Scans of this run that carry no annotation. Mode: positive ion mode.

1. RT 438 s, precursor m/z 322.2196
mass/charge | 130.998 | 112.025 | 303.177 | 223.043 | 285.168 | 267.158 | 149.010 | 304.184 | 167.016 | 112.990 | 98.973 | 118.998 | 286.182 | 224.046 | 86.975 | 151.152 | 103.024 | 122.033 | 114.024 | 98.989 | 130.961 | 265.116 | 126.965 | 81.079 | 162.104 | 99.016 | 225.052 | 100.986 | 181.088 | 247.094 | 171.961 | 209.079 | 286.104 | 117.980 | 211.101 | 132.007
norm. int. | 999 | 770 | 689 | 600 | 535 | 343 | 294 | 250 | 189 | 168 | 142 | 127 | 121 | 112 | 108 | 108 | 102 | 101 | 98 | 97 | 94 | 93 | 90 | 85 | 85 | 83 | 83 | 82 | 82 | 82 | 80 | 80 | 80 | 79 | 79 | 77

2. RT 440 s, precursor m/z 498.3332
mass/charge | 196.102 | 223.041 | 303.169 | 335.176 | 347.217 | 285.159 | 130.996 | 112.023 | 317.162 | 149.006 | 347.720 | 217.118 | 359.191 | 107.079 | 267.152 | 224.039 | 341.188 | 348.210 | 322.216 | 304.173 | 109.095 | 162.077 | 321.176 | 335.242 | 307.166 | 285.227 | 121.095 | 336.177 | 348.729 | 185.025 | 357.210 | 173.123 | 308.900 | 377.201 | 112.988 | 318.175
norm. int. | 999 | 775 | 742 | 546 | 475 | 457 | 441 | 422 | 376 | 360 | 360 | 332 | 280 | 261 | 228 | 217 | 203 | 182 | 178 | 177 | 175 | 174 | 172 | 172 | 151 | 146 | 140 | 140 | 135 | 132 | 132 | 126 | 120 | 120 | 118 | 116

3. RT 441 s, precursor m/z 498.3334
mass/charge | 130.996 | 196.102 | 317.162 | 347.216 | 149.004 | 217.117 | 223.039 | 303.171 | 359.192 | 285.161 | 335.173 | 112.023 | 267.150 | 335.242 | 347.716 | 242.121 | 318.175 | 271.144 | 377.204 | 322.214 | 348.725 | 341.181 | 112.987 | 205.107 | 268.153 | 261.210 | 391.192 | 336.177 | 147.108 | 167.011 | 360.199 | 109.096 | 121.095 | 135.109 | 285.229 | 187.094
norm. int. | 999 | 866 | 749 | 673 | 548 | 520 | 510 | 504 | 338 | 294 | 265 | 246 | 232 | 221 | 219 | 201 | 179 | 147 | 147 | 136 | 128 | 126 | 121 | 114 | 114 | 110 | 110 | 109 | 108 | 108 | 104 | 103 | 102 | 101 | 101 | 97

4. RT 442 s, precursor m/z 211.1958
mass/charge | 130.995 | 112.986 | 149.006 | 98.969 | 116.979 | 109.097 | 82.978 | 120.076 | 167.015 | 95.082 | 85.098 | 179.098 | 121.097 | 98.985 | 123.108 | 135.063 | 106.063 | 107.004 | 119.018 | 81.064 | 107.058 | 150.061 | 91.054 | 118.083 | 137.117 | 151.030 | 137.008 | 152.071 | 147.027 | 170.087 | 209.099 | 95.102 | 132.006 | 156.043 | 171.022 | 112.112
norm. int. | 999 | 524 | 509 | 366 | 308 | 248 | 168 | 163 | 158 | 129 | 118 | 110 | 106 | 98 | 98 | 98 | 91 | 89 | 88 | 85 | 85 | 84 | 83 | 83 | 82 | 80 | 79 | 78 | 76 | 76 | 75 | 74 | 72 | 71 | 70 | 66

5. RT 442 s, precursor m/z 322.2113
mass/charge | 303.170 | 285.160 | 267.150 | 130.996 | 223.039 | 149.007 | 112.021 | 112.985 | 304.172 | 167.015 | 98.969 | 269.157 | 95.081 | 109.095 | 286.165 | 307.166 | 285.226 | 268.154 | 82.975 | 132.002 | 154.958 | 100.983 | 215.083 | 124.990 | 84.010 | 103.020 | 237.040 | 80.053 | 121.093 | 196.169 | 227.085 | 220.105 | 153.129 | 97.894 | 111.072 | 116.979
norm. int. | 999 | 813 | 540 | 488 | 318 | 285 | 259 | 223 | 209 | 152 | 146 | 110 | 109 | 96 | 94 | 91 | 88 | 85 | 83 | 81 | 81 | 74 | 73 | 57 | 53 | 50 | 50 | 49 | 49 | 49 | 48 | 48 | 47 | 46 | 46 | 46

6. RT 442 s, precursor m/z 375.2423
mass/charge | 375.243 | 373.216 | 149.009 | 285.166 | 130.998 | 119.073 | 106.075 | 107.046 | 279.987 | 283.169 | 194.097 | 223.040 | 210.988 | 307.204 | 56.952 | 135.115 | 304.179 | 213.156 | 289.140 | 145.099 | 258.161 | 289.202 | 123.075 | 249.113 | 328.187 | 179.036 | 307.048 | 273.092 | 217.154 | 198.024 | 335.109 | 135.073 | 169.012 | 277.091 | 359.205 | 150.010
norm. int. | 999 | 199 | 197 | 184 | 168 | 159 | 151 | 136 | 134 | 126 | 124 | 124 | 122 | 122 | 121 | 119 | 119 | 117 | 117 | 115 | 105 | 105 | 103 | 103 | 103 | 101 | 101 | 100 | 98 | 96 | 96 | 94 | 90 | 90 | 90 | 88

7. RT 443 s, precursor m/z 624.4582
mass/charge | 325.227 | 622.014 | 322.219 | 323.247 | 539.994 | 326.231 | 322.719 | 217.122 | 558.003 | 475.983 | 477.976 | 324.253 | 413.968
norm. int. | 999 | 681 | 141 | 126 | 101 | 95 | 57 | 54 | 36 | 33 | 33 | 32 | 31

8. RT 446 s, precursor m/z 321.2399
mass/charge | 303.183 | 285.172 | 131.000 | 149.013 | 321.238 | 267.165 | 223.047 | 98.976 | 304.187 | 103.021 | 135.136 | 174.973 | 167.032 | 112.027 | 160.971 | 99.084 | 199.099 | 214.123 | 199.057 | 109.094 | 217.124 | 277.160 | 97.991 | 137.131 | 155.872 | 191.171 | 112.988 | 123.122 | 135.120 | 119.087 | 176.980 | 189.167 | 283.166 | 319.224 | 114.026 | 256.913
norm. int. | 999 | 669 | 597 | 391 | 297 | 276 | 234 | 213 | 172 | 158 | 152 | 145 | 137 | 133 | 133 | 130 | 130 | 128 | 126 | 120 | 120 | 120 | 119 | 119 | 119 | 119 | 117 | 117 | 117 | 113 | 113 | 111 | 111 | 111 | 109 | 109

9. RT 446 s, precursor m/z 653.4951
mass/charge | 325.235 | 351.250 | 326.239 | 352.253 | 323.253 | 327.234 | 217.125 | 335.233 | 335.733 | 321.238 | 323.219 | 230.133 | 322.242 | 223.048
norm. int. | 999 | 797 | 205 | 186 | 74 | 58 | 55 | 49 | 48 | 45 | 41 | 38 | 35 | 34

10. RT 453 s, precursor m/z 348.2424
mass/charge | 311.191 | 293.179 | 329.199 | 312.192 | 131.001 | 223.049 | 112.027 | 149.013 | 121.103 | 294.181 | 107.087 | 220.215 | 128.987 | 111.082 | 230.138 | 167.021 | 330.201 | 315.182 | 112.990 | 311.261 | 99.021 | 83.084 | 198.978 | 135.121 | 137.135 | 123.114 | 325.175 | 72.003 | 311.997 | 93.024 | 331.200 | 172.025 | 191.021 | 233.108 | 125.096 | 153.006
norm. int. | 999 | 656 | 618 | 396 | 393 | 318 | 296 | 295 | 177 | 135 | 131 | 108 | 96 | 93 | 92 | 86 | 85 | 75 | 71 | 71 | 68 | 65 | 64 | 62 | 62 | 61 | 61 | 61 | 58 | 56 | 56 | 54 | 54 | 54 | 54 | 54

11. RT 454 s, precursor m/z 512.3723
mass/charge | 311.189 | 230.135 | 348.243 | 112.028 | 329.195 | 131.001 | 348.741 | 223.052 | 385.225 | 293.176 | 193.116 | 349.752 | 121.036 | 239.144 | 149.013 | 95.084 | 330.200 | 367.217 | 312.192 | 125.033 | 205.036 | 229.896 | 113.035 | 269.190 | 287.080 | 423.998 | 111.113 | 122.031 | 311.253 | 292.176 | 203.025 | 111.086 | 186.115 | 368.224 | 211.126 | 231.137
norm. int. | 999 | 944 | 922 | 687 | 628 | 563 | 517 | 470 | 401 | 399 | 276 | 261 | 237 | 223 | 221 | 215 | 215 | 207 | 199 | 190 | 164 | 164 | 158 | 154 | 154 | 150 | 148 | 148 | 148 | 146 | 144 | 138 | 138 | 138 | 136 | 136

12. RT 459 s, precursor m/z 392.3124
mass/charge | 392.312 | 159.012 | 303.230 | 349.230 | 104.036 | 148.024 | 157.106 | 98.976 | 136.021 | 109.063 | 192.060 | 107.087 | 131.083 | 258.045 | 151.997 | 179.096 | 250.058 | 183.981 | 205.020 | 168.004 | 97.102 | 178.060 | 237.106 | 267.122 | 374.299 | 167.106 | 377.267 | 130.997 | 149.134 | 157.969 | 167.040 | 203.053 | 257.123 | 299.138 | 319.180 | 91.050
norm. int. | 999 | 105 | 100 | 88 | 86 | 86 | 80 | 79 | 79 | 77 | 76 | 72 | 72 | 71 | 70 | 70 | 70 | 69 | 69 | 67 | 66 | 66 | 66 | 64 | 64 | 63 | 63 | 61 | 60 | 60 | 60 | 60 | 60 | 60 | 60 | 58

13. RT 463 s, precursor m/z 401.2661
mass/charge | 401.265 | 131.087 | 145.101 | 223.145 | 293.222 | 159.115 | 129.068 | 105.070 | 187.115 | 133.101 | 185.132 | 194.093 | 91.053 | 399.312 | 157.102 | 201.167 | 209.134 | 183.116 | 270.224 | 227.184 | 132.089 | 93.071 | 173.133 | 143.087 | 117.072 | 147.080 | 135.119 | 185.098 | 176.149 | 294.231 | 155.083 | 184.122 | 187.147 | 159.082 | 189.162 | 121.104
norm. int. | 999 | 282 | 280 | 268 | 228 | 217 | 215 | 211 | 206 | 199 | 189 | 188 | 185 | 174 | 171 | 170 | 164 | 158 | 158 | 150 | 145 | 142 | 140 | 134 | 125 | 124 | 118 | 118 | 116 | 115 | 113 | 113 | 111 | 107 | 106 | 104

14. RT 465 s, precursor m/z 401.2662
mass/charge | 401.267 | 131.085 | 399.305 | 299.189 | 143.094 | 173.133 | 141.070 | 175.150 | 317.205 | 79.055 | 121.084 | 215.178 | 77.034 | 182.107 | 214.161 | 81.085 | 91.050 | 209.115 | 229.161 | 102.065 | 161.137 | 134.994 | 159.116 | 167.083 | 293.228 | 163.129 | 181.099 | 227.176 | 107.086 | 194.093 | 264.203 | 159.085 | 236.168 | 172.129 | 358.244 | 119.086
norm. int. | 999 | 316 | 254 | 245 | 206 | 204 | 192 | 163 | 163 | 156 | 138 | 138 | 131 | 131 | 126 | 124 | 122 | 121 | 121 | 119 | 119 | 115 | 115 | 114 | 114 | 112 | 112 | 112 | 110 | 110 | 110 | 108 | 108 | 106 | 106 | 105

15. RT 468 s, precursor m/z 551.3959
mass/charge | 337.206 | 374.257 | 197.119 | 319.195 | 206.124 | 131.001 | 149.011 | 374.758 | 222.127 | 95.084 | 375.266 | 243.142 | 189.170 | 109.101 | 133.102 | 393.225 | 338.209 | 365.267 | 339.212 | 270.283 | 82.981 | 190.041 | 199.121 | 81.069 | 112.027 | 376.248 | 93.072 | 107.084 | 233.014 | 374.313 | 181.094 | 193.155 | 245.091 | 311.203 | 364.216 | 119.002
norm. int. | 999 | 560 | 481 | 450 | 401 | 316 | 293 | 280 | 232 | 230 | 230 | 199 | 176 | 167 | 167 | 148 | 135 | 132 | 118 | 116 | 108 | 108 | 108 | 106 | 104 | 101 | 97 | 96 | 96 | 94 | 93 | 93 | 93 | 93 | 93 | 92

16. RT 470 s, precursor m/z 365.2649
mass/charge | 317.179 | 335.190 | 325.207 | 363.288 | 146.998 | 318.179 | 111.976 | 319.243 | 109.962 | 332.157 | 227.099 | 318.987 | 165.019 | 153.935 | 171.035 | 304.222 | 321.222 | 365.266 | 317.236 | 334.171 | 131.000 | 93.067 | 154.021 | 335.266 | 285.190 | 320.274 | 236.064 | 336.192 | 178.966 | 195.125 | 270.091 | 266.120 | 181.019 | 187.142 | 327.224 | 99.981
norm. int. | 999 | 442 | 152 | 147 | 146 | 141 | 110 | 107 | 105 | 102 | 100 | 100 | 99 | 97 | 96 | 96 | 96 | 96 | 94 | 94 | 92 | 91 | 89 | 87 | 86 | 86 | 84 | 84 | 83 | 83 | 83 | 81 | 79 | 79 | 79 | 76

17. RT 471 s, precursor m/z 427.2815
mass/charge | 427.281 | 115.079 | 85.098 | 362.052 | 154.048 | 303.169 | 261.075 | 275.158 | 123.047 | 178.169 | 232.125 | 337.208 | 343.225 | 131.002 | 147.114 | 303.207 | 387.200 | 142.935 | 338.206 | 88.035 | 317.174 | 275.109 | 342.971 | 97.063 | 107.073 | 264.184 | 326.210 | 344.217 | 273.012 | 325.333 | 135.083 | 134.071 | 140.956 | 199.093 | 347.255 | 402.187
norm. int. | 999 | 74 | 60 | 58 | 51 | 51 | 50 | 48 | 47 | 44 | 44 | 43 | 43 | 39 | 39 | 39 | 39 | 39 | 39 | 38 | 37 | 36 | 36 | 36 | 36 | 36 | 36 | 36 | 35 | 35 | 34 | 34 | 34 | 34 | 34 | 34

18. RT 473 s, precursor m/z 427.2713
mass/charge | 427.269 | 317.169 | 335.176 | 324.322 | 424.328 | 156.084 | 318.171 | 337.186 | 81.067 | 354.197 | 174.950 | 131.072 | 253.117 | 343.195 | 185.130 | 293.170 | 323.225 | 360.181 | 367.073 | 164.076 | 274.140 | 293.202 | 188.095 | 246.216 | 269.160 | 223.165 | 385.185 | 179.090 | 282.153 | 297.169 | 347.161 | 381.220 | 425.299 | 186.010 | 163.011 | 163.138
norm. int. | 999 | 151 | 134 | 122 | 103 | 93 | 90 | 86 | 82 | 81 | 79 | 77 | 76 | 74 | 71 | 71 | 70 | 68 | 67 | 66 | 66 | 66 | 65 | 65 | 65 | 63 | 63 | 62 | 62 | 62 | 62 | 62 | 62 | 61 | 58 | 58

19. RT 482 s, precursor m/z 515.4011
mass/charge | 112.029 | 231.144 | 223.052 | 350.259 | 331.217 | 350.762 | 131.002 | 387.243 | 313.209 | 121.034 | 149.013 | 332.219 | 142.942 | 295.196 | 239.238 | 351.260 | 103.022 | 405.255 | 167.024 | 233.142 | 224.055 | 150.018 | 81.010 | 296.206 | 132.011 | 111.037 | 336.225 | 232.150 | 203.130 | 362.287 | 257.270 | 113.028 | 100.994 | 112.053 | 388.252 | 133.086
norm. int. | 999 | 721 | 389 | 346 | 316 | 259 | 206 | 201 | 198 | 180 | 136 | 103 | 101 | 99 | 86 | 84 | 71 | 59 | 57 | 52 | 50 | 48 | 47 | 47 | 46 | 45 | 44 | 42 | 41 | 40 | 40 | 39 | 39 | 38 | 38 | 38

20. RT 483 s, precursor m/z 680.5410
mass/charge | 353.270 | 350.260 | 351.254 | 231.145 | 354.273 | 350.762 | 112.028 | 352.257
norm. int. | 999 | 145 | 141 | 113 | 98 | 66 | 53 | 41

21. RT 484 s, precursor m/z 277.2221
mass/charge | 149.028 | 121.032 | 205.108 | 218.104 | 117.074 | 248.074 | 145.112 | 107.930 | 149.105 | 200.155 | 233.139 | 93.033 | 187.120 | 190.137 | 100.010 | 118.077 | 95.088 | 105.075 | 119.088 | 275.285 | 170.059 | 203.113 | 97.017 | 150.030 | 178.090 | 135.043 | 196.079 | 219.097 | 255.130 | 131.090 | 136.090 | 250.264 | 121.103 | 107.085 | 135.120 | 150.857
norm. int. | 999 | 193 | 158 | 124 | 120 | 113 | 112 | 107 | 105 | 104 | 104 | 100 | 99 | 99 | 96 | 96 | 94 | 94 | 92 | 92 | 91 | 91 | 89 | 89 | 88 | 83 | 83 | 81 | 81 | 80 | 76 | 76 | 75 | 70 | 70 | 65

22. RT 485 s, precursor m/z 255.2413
mass/charge | 107.089 | 93.073 | 97.067 | 91.057 | 121.105 | 135.124 | 120.086 | 125.102 | 81.070 | 97.106 | 109.104 | 149.136 | 82.075 | 190.008 | 83.087 | 163.152 | 191.999 | 95.091 | 157.981 | 151.947 | 148.979 | 77.043 | 83.054 | 170.100 | 110.112 | 212.156 | 195.076 | 102.950 | 117.970 | 199.918 | 85.072 | 79.057 | 104.948 | 136.132 | 98.072 | 219.215
norm. int. | 999 | 491 | 462 | 409 | 339 | 283 | 261 | 230 | 212 | 205 | 197 | 170 | 162 | 141 | 126 | 126 | 126 | 122 | 117 | 116 | 115 | 112 | 103 | 94 | 87 | 85 | 84 | 83 | 83 | 83 | 82 | 80 | 80 | 80 | 79 | 79

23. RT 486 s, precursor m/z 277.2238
mass/charge | 149.029 | 121.031 | 150.033 | 178.084 | 115.064 | 137.036 | 91.061 | 79.969 | 218.118 | 207.120 | 233.156 | 103.057 | 150.051 | 212.137 | 233.131 | 135.118 | 203.104 | 149.054 | 145.103 | 230.954 | 166.091 | 191.156 | 206.098 | 205.105 | 277.226 | 217.117 | 263.180 | 194.167 | 246.163 | 133.065 | 248.116 | 231.220 | 159.126 | 193.102 | 133.104
norm. int. | 999 | 197 | 175 | 164 | 162 | 159 | 143 | 138 | 113 | 110 | 105 | 101 | 101 | 101 | 95 | 93 | 93 | 91 | 89 | 89 | 88 | 86 | 84 | 81 | 79 | 78 | 78 | 74 | 71 | 69 | 61 | 59 | 56 | 56 | 49

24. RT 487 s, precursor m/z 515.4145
mass/charge | 350.267 | 231.151 | 331.227 | 387.255 | 223.057 | 350.772 | 313.216 | 112.032 | 131.007 | 405.267 | 295.203 | 149.017 | 314.221 | 240.155 | 351.277 | 332.229 | 313.285 | 95.089 | 121.036 | 232.151 | 241.072 | 388.256 | 239.245 | 167.027 | 191.030 | 99.029 | 142.951 | 296.209 | 369.250 | 335.222 | 333.232 | 241.151 | 113.028 | 297.204 | 212.143 | 251.153
norm. int. | 999 | 955 | 813 | 624 | 573 | 504 | 473 | 460 | 353 | 335 | 300 | 298 | 217 | 209 | 153 | 144 | 131 | 101 | 98 | 83 | 79 | 78 | 77 | 77 | 67 | 65 | 62 | 61 | 61 | 58 | 53 | 53 | 51 | 51 | 51 | 50

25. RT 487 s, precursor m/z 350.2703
mass/charge | 331.227 | 295.205 | 313.215 | 131.007 | 149.019 | 223.056 | 314.220 | 332.225 | 167.031 | 95.088 | 239.244 | 313.284 | 257.258 | 109.105 | 111.122 | 203.143 | 169.216 | 121.036 | 112.031 | 103.027 | 315.219 | 110.110 | 232.149 | 222.240 | 305.253 | 191.002 | 122.110 | 273.870 | 80.058 | 151.153 | 323.895 | 241.123 | 334.263 | 240.253 | 276.270 | 123.122
norm. int. | 999 | 696 | 607 | 556 | 542 | 240 | 234 | 229 | 219 | 213 | 205 | 202 | 174 | 159 | 137 | 117 | 109 | 106 | 104 | 99 | 99 | 96 | 96 | 95 | 95 | 93 | 92 | 90 | 89 | 89 | 87 | 86 | 86 | 85 | 85 | 83

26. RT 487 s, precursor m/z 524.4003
mass/charge | 313.284 | 405.228 | 407.222 | 403.230 | 166.990 | 329.185 | 239.245 | 109.108 | 209.003 | 387.218 | 461.255 | 187.030 | 347.202 | 314.183 | 402.237 | 181.060 | 178.987 | 353.283 | 111.119 | 245.150 | 311.173 | 210.086 | 389.208 | 463.250 | 171.000 | 315.288 | 172.983 | 211.000 | 239.118 | 409.213 | 226.038 | 203.007 | 287.197 | 164.986 | 209.089 | 365.210
norm. int. | 999 | 864 | 585 | 476 | 455 | 449 | 420 | 399 | 393 | 348 | 298 | 267 | 265 | 248 | 242 | 215 | 207 | 205 | 203 | 199 | 199 | 196 | 196 | 192 | 188 | 186 | 180 | 180 | 178 | 178 | 176 | 172 | 172 | 168 | 168 | 168

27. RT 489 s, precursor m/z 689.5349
mass/charge | 363.272 | 350.264 | 231.147 | 354.278 | 313.279 | 355.279 | 223.052 | 353.272 | 239.240 | 112.028 | 331.228 | 363.778 | 131.004 | 405.266 | 356.284 | 359.258 | 339.222 | 121.104 | 415.246 | 461.243 | 350.767 | 241.027 | 388.244 | 361.172 | 479.260 | 125.141 | 242.025 | 370.777 | 217.148 | 306.900 | 212.143 | 554.202 | 369.270 | 149.135 | 395.253 | 185.006
norm. int. | 999 | 779 | 594 | 340 | 338 | 311 | 297 | 283 | 253 | 249 | 183 | 180 | 179 | 166 | 164 | 164 | 150 | 146 | 143 | 131 | 130 | 124 | 123 | 119 | 115 | 112 | 112 | 110 | 108 | 108 | 107 | 105 | 104 | 98 | 98 | 96

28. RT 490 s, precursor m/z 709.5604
mass/charge | 353.268 | 379.283 | 354.270 | 380.286 | 351.251 | 352.253 | 355.273
norm. int. | 999 | 853 | 235 | 177 | 117 | 39 | 34

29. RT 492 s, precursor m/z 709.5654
mass/charge | 353.270 | 379.286 | 354.273 | 380.288 | 351.254
norm. int. | 999 | 749 | 205 | 169 | 81

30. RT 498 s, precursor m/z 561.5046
mass/charge | 263.245 | 245.234 | 175.156 | 95.088 | 147.121 | 161.137 | 149.137 | 119.090 | 111.120 | 561.505 | 97.103 | 137.135 | 163.152 | 121.105 | 109.104 | 107.088 | 189.171 | 151.115 | 133.104 | 135.122 | 246.235 | 165.132 | 209.158 | 264.248 | 123.086 | 83.088 | 207.180 | 109.068 | 559.311 | 125.137 | 339.297 | 165.169 | 105.073 | 543.494 | 96.091 | 151.154
norm. int. | 999 | 790 | 675 | 641 | 575 | 553 | 545 | 537 | 491 | 467 | 460 | 439 | 429 | 424 | 409 | 408 | 396 | 322 | 309 | 284 | 252 | 241 | 241 | 238 | 237 | 227 | 221 | 217 | 215 | 214 | 211 | 209 | 203 | 198 | 192 | 192

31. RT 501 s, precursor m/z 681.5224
mass/charge | 325.220 | 326.224 | 379.291 | 380.299 | 679.431 | 321.247 | 323.226 | 327.233 | 351.258
norm. int. | 999 | 191 | 167 | 46 | 43 | 40 | 40 | 37 | 34

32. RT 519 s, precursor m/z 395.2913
mass/charge | 395.292 | 174.997 | 189.013 | 171.001 | 176.991 | 173.019 | 191.010 | 131.005 | 199.007 | 116.986 | 185.017 | 187.018 | 199.035 | 185.058 | 187.027 | 159.002 | 184.994 | 156.987 | 147.002 | 161.992 | 207.071 | 269.098 | 140.005 | 179.087 | 167.041 | 183.058 | 145.020 | 164.999 | 197.014 | 145.001 | 160.976 | 195.052 | 313.174 | 203.029 | 285.251 | 367.208
norm. int. | 999 | 769 | 617 | 582 | 406 | 398 | 320 | 315 | 306 | 304 | 282 | 282 | 270 | 264 | 261 | 256 | 256 | 254 | 216 | 216 | 195 | 188 | 185 | 175 | 173 | 173 | 171 | 171 | 166 | 164 | 154 | 154 | 152 | 150 | 150 | 145

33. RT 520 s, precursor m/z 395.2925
mass/charge | 395.291 | 171.001 | 174.998 | 189.014 | 176.993 | 349.251 | 349.208 | 313.172 | 116.980 | 131.002 | 159.002 | 285.255 | 209.090 | 203.031 | 156.988 | 171.057 | 187.036 | 145.021 | 195.076 | 162.997 | 153.029 | 160.992 | 327.169 | 157.018 | 172.995 | 311.174 | 167.018 | 199.035 | 213.051 | 169.042 | 185.018 | 161.018 | 173.019 | 393.357 | 140.004 | 95.088
norm. int. | 999 | 806 | 671 | 504 | 425 | 321 | 313 | 296 | 270 | 269 | 263 | 255 | 238 | 232 | 222 | 222 | 220 | 218 | 218 | 215 | 201 | 201 | 199 | 195 | 195 | 195 | 187 | 176 | 176 | 174 | 174 | 168 | 168 | 166 | 162 | 156

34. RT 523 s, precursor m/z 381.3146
mass/charge | 381.313 | 185.021 | 174.997 | 171.005 | 189.015 | 143.006 | 131.005 | 157.022 | 187.018 | 153.026 | 201.008 | 167.045 | 147.016 | 191.013 | 199.036 | 203.028 | 339.197 | 184.991 | 158.983 | 197.071 | 183.056 | 213.045 | 193.058 | 172.999 | 149.018 | 194.068 | 198.032 | 217.047 | 116.989 | 231.062 | 340.196 | 145.000 | 156.986 | 195.078 | 169.041 | 124.997
norm. int. | 999 | 928 | 856 | 803 | 565 | 462 | 412 | 408 | 300 | 294 | 280 | 279 | 272 | 258 | 255 | 219 | 214 | 211 | 209 | 209 | 206 | 203 | 201 | 199 | 189 | 181 | 179 | 179 | 172 | 172 | 169 | 167 | 167 | 167 | 162 | 160

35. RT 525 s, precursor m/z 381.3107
mass/charge | 189.012 | 185.016 | 191.009 | 171.001 | 203.028 | 199.034 | 174.994 | 187.013 | 131.006 | 143.005 | 153.024 | 199.012 | 167.040 | 338.353 | 165.028 | 181.058 | 195.072 | 155.020 | 337.182 | 118.985 | 184.993 | 185.055 | 163.992 | 157.019 | 213.049 | 227.065 | 132.010 | 225.051 | 116.988 | 169.022 | 253.078 | 114.093 | 158.997 | 211.004 | 152.997 | 183.038
norm. int. | 999 | 699 | 652 | 554 | 548 | 546 | 520 | 466 | 460 | 434 | 434 | 344 | 338 | 306 | 284 | 278 | 276 | 263 | 253 | 252 | 237 | 233 | 231 | 225 | 222 | 222 | 220 | 210 | 208 | 208 | 207 | 205 | 203 | 203 | 201 | 197

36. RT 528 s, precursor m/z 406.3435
mass/charge | 360.335 | 406.342 | 361.338 | 339.231 | 217.161 | 239.045 | 299.068 | 360.394 | 357.252 | 206.160 | 137.064 | 147.128 | 321.217 | 169.084 | 190.083 | 254.253 | 250.179 | 330.168 | 348.160 | 372.200 | 208.134 | 404.193 | 362.364 | 404.287 | 273.055 | 163.120 | 259.052 | 236.170 | 380.220 | 209.087 | 350.226 | 295.148 | 359.305 | 175.179 | 317.217 | 361.245
norm. int. | 999 | 500 | 386 | 102 | 92 | 90 | 88 | 88 | 86 | 83 | 82 | 82 | 80 | 77 | 76 | 72 | 71 | 70 | 70 | 70 | 69 | 69 | 67 | 67 | 66 | 65 | 65 | 64 | 64 | 62 | 62 | 61 | 61 | 60 | 59 | 59

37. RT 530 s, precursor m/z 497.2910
mass/charge | 497.292 | 441.224 | 442.227 | 186.956 | 155.072 | 193.091 | 495.376 | 195.244 | 109.064 | 63.996 | 255.104 | 170.995 | 185.012 | 443.248 | 425.303 | 478.883 | 174.977 | 283.280 | 439.852 | 180.172 | 181.099 | 245.253 | 356.977 | 494.344 | 455.897 | 188.956 | 254.840 | 315.169 | 140.072 | 273.151 | 253.066 | 139.118 | 209.034 | 267.110 | 326.312 | 432.272
norm. int. | 999 | 396 | 203 | 124 | 111 | 103 | 96 | 95 | 93 | 91 | 91 | 89 | 89 | 89 | 88 | 88 | 85 | 85 | 85 | 82 | 79 | 79 | 79 | 79 | 78 | 77 | 77 | 77 | 75 | 75 | 74 | 72 | 72 | 72 | 72 | 72

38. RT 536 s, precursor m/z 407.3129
mass/charge | 170.996 | 407.313 | 405.176 | 214.253 | 195.066 | 166.991 | 361.328 | 284.297 | 228.070 | 184.991 | 154.987 | 405.224 | 189.005 | 189.162 | 343.218 | 341.306 | 181.169 | 217.156 | 233.007 | 343.336 | 360.324 | 241.062 | 197.059 | 378.944 | 179.088 | 65.033 | 156.991 | 168.084 | 241.039 | 242.282 | 95.085 | 303.138 | 345.242 | 157.016 | 184.073 | 405.278
norm. int. | 999 | 938 | 898 | 702 | 621 | 607 | 607 | 567 | 500 | 459 | 452 | 432 | 425 | 425 | 425 | 405 | 398 | 398 | 398 | 398 | 398 | 391 | 385 | 385 | 378 | 371 | 371 | 371 | 371 | 371 | 358 | 358 | 358 | 344 | 344 | 344

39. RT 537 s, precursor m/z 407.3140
mass/charge | 360.325 | 407.308 | 115.966 | 214.259 | 170.995 | 189.002 | 344.169 | 242.284 | 154.985 | 147.109 | 342.233 | 319.122 | 185.014 | 250.177 | 256.066 | 261.114 | 187.060 | 195.068 | 405.333 | 181.049 | 209.080 | 405.172 | 109.105 | 111.080 | 140.002 | 119.095 | 148.988 | 369.275 | 405.246 | 265.083 | 328.072 | 159.032 | 278.154 | 159.000 | 184.076 | 198.995
norm. int. | 999 | 822 | 669 | 660 | 653 | 644 | 596 | 572 | 548 | 540 | 540 | 532 | 524 | 524 | 524 | 516 | 500 | 491 | 491 | 483 | 483 | 483 | 475 | 475 | 475 | 467 | 467 | 467 | 467 | 459 | 459 | 451 | 451 | 435 | 435 | 435

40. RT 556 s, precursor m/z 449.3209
mass/charge | 449.321 | 447.298 | 447.280 | 359.199 | 251.126 | 370.162 | 288.163 | 183.786 | 430.177 | 137.128 | 333.228 | 359.238 | 417.268 | 185.796 | 435.222 | 227.168 | 166.989 | 201.125 | 233.057 | 131.067 | 175.967 | 395.146 | 125.092 | 165.086 | 207.025 | 421.424 | 189.076 | 384.764 | 408.318 | 228.287 | 417.328 | 403.209 | 183.118 | 405.287 | 188.117 | 319.087
norm. int. | 999 | 156 | 122 | 111 | 102 | 100 | 97 | 96 | 93 | 91 | 91 | 86 | 84 | 81 | 81 | 80 | 78 | 78 | 78 | 77 | 77 | 77 | 75 | 75 | 75 | 75 | 74 | 74 | 72 | 71 | 71 | 69 | 68 | 68 | 66 | 66

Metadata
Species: Homo sapiens
MS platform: maXis
Preparation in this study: Breast milk extracted with different solvents; C18 reversed-phase UHPLC, Bruker maXis Impact, positive mode LC-MS/MS.
Material: breast milk
Method: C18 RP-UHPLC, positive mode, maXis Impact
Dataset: Breast Milk metabolomics - Solvent Screen
Repository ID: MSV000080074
